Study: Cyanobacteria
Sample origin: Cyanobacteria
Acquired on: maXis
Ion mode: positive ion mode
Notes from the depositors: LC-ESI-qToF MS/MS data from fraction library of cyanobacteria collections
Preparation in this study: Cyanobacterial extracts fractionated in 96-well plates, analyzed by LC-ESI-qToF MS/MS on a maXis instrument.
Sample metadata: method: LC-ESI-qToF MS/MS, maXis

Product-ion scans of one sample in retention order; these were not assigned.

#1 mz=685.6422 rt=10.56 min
226.9466:100 652.9686:62 492.1788:57 313.2093:56 683.4758:55 362.9600:54 464.3255:54 641.5051:54 590.9627:52 158.9769:50

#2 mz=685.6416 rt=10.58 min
226.9493:100 222.1078:54 242.9372:50 270.9866:49 676.9882:46 638.0577:44 430.8900:43 551.3429:43 152.1135:41 327.9260:40

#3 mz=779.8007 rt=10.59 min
226.9476:100 158.9605:76 777.5559:75 227.9535:73 252.8705:68 523.3224:68 648.8110:68 667.7761:59 123.0897:58 369.9365:57

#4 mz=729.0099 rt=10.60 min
685.4370:100 686.4391:78 687.4404:33 320.8615:7 502.8694:5 430.9079:5 645.5452:4 532.9367:4 307.2295:4 420.3703:4

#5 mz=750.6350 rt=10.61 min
709.3826:100 710.3827:48 711.3760:30 712.3789:29 685.4275:24 226.9506:13 693.3522:11 686.4357:10 424.3463:9 219.2135:9

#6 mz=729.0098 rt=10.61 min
685.4359:100 686.4389:55 687.4438:14 320.8613:6 226.9498:4 524.8276:4 158.9647:4 688.4406:3 592.8073:3 216.9328:2

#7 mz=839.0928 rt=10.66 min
226.9486:100 566.8865:27 702.8638:23 362.9186:21 430.9186:18 158.9639:17 498.9081:16 634.8771:14 320.8633:13 837.5490:11

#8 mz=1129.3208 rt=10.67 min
466.5311:100 226.9516:29 467.5345:18 158.9620:9 362.9291:8 399.3778:8 1033.7769:8 705.5138:7 468.5327:7 1058.7356:6

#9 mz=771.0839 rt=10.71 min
226.9499:100 430.9157:59 498.9039:46 362.9243:33 158.9624:29 566.8873:23 634.8748:19 702.8661:15 718.2781:14 91.9898:12

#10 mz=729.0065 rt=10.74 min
685.4352:100 686.4388:60 687.4419:16 226.9487:5 688.4501:3 298.9105:2 685.3007:1 320.8595:1 726.4713:1 295.7018:1

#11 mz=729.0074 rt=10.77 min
685.4316:100 686.4348:63 687.4382:11 688.4443:3 226.9499:2 524.8330:2 703.4435:2 184.8891:2 726.4556:1 456.8369:1

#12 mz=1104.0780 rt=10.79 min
685.4297:100 686.4337:33 226.9490:31 441.2949:29 687.4425:14 442.2836:12 431.9134:12 702.8455:11 1052.6895:11 224.7937:10

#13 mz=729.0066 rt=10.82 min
685.4365:100 686.4402:62 687.4432:13 320.8618:3 688.4482:2 686.5576:2 524.8165:2 226.9538:1 703.4435:1 307.2244:1

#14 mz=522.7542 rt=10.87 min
184.8837:100 320.8621:92 480.5126:92 406.8035:71 186.8854:57 232.0890:48 230.2824:46 297.2373:42 520.3312:42 520.5798:42

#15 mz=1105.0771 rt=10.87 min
685.4350:100 226.9510:51 686.4407:33 441.2979:26 442.3006:15 687.4439:15 362.9256:14 686.5245:12 422.8861:11 430.9163:11

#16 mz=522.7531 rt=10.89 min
520.5742:100 184.8880:89 320.8618:66 410.3309:45 135.0523:44 252.8766:43 521.0842:43 204.1719:41 388.8455:41 235.1672:40

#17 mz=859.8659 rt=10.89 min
441.2953:100 442.2990:36 158.9596:19 201.1073:16 315.1603:14 430.9141:12 728.8007:11 226.9494:11 444.3056:10 443.3008:9

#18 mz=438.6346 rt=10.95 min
315.1962:100 278.1078:54 253.9021:51 268.7087:51 340.3917:48 372.1905:48 242.3073:47 284.8465:47 384.7514:45 226.9692:44

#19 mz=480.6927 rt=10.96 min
441.3480:100 442.3531:26 443.3499:11 242.2732:8 442.4346:8 174.9513:8 315.2032:8 400.3512:7 256.2953:7 228.2527:7

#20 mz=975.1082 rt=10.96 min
441.3447:100 226.9754:71 442.3463:32 430.9659:28 906.9430:26 838.9286:26 770.9390:21 362.9644:19 553.5228:17 702.9388:13

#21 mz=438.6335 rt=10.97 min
315.1907:100 197.2275:61 239.8319:49 406.2711:47 248.2110:46 185.1039:43 363.3807:42 424.4717:42 352.7224:40 428.9080:39

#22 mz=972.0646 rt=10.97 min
441.3456:100 226.9766:59 362.9681:48 442.3488:47 553.5244:24 685.5065:23 838.9336:20 554.5193:17 702.9406:17 634.9420:16

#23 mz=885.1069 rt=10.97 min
226.9760:100 430.9673:55 115.0532:43 307.1524:40 190.8288:39 566.9602:38 362.9615:36 525.1041:36 536.6653:35 570.9720:35

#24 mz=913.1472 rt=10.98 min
226.9755:100 362.9611:32 227.9762:21 295.9782:21 496.5898:20 158.9812:20 352.8421:19 503.0599:19 249.2192:19 284.8397:17

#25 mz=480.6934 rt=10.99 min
441.3945:100 442.3960:36 443.3919:6 315.2269:5 446.8765:5 319.8728:5 142.1543:5 447.1753:5 460.4514:5 291.9485:5

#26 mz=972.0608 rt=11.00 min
441.3925:100 442.3931:50 226.9989:45 431.0081:23 703.0215:17 554.5829:16 553.5813:14 494.6772:12 771.0422:12 443.4065:11

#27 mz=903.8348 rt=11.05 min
226.9496:100 770.8461:55 634.8726:34 519.2484:25 521.2483:23 702.8633:18 363.9227:17 158.9586:16 607.2870:15 566.8899:15

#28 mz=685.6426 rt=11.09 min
263.1180:100 226.9478:80 242.9207:62 615.2395:56 430.9062:52 419.2731:48 497.2764:45 236.1512:44 362.9413:44 301.2134:43

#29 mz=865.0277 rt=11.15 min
442.2951:100 441.2921:67 443.3008:49 226.9477:26 692.8220:16 388.8540:14 315.1496:11 862.6429:11 60.0898:10 418.8588:10

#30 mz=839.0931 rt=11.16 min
226.9501:100 566.8859:40 430.9129:23 362.9268:21 702.8625:20 570.3796:12 158.9602:12 634.8757:11 441.2975:11 498.9029:10
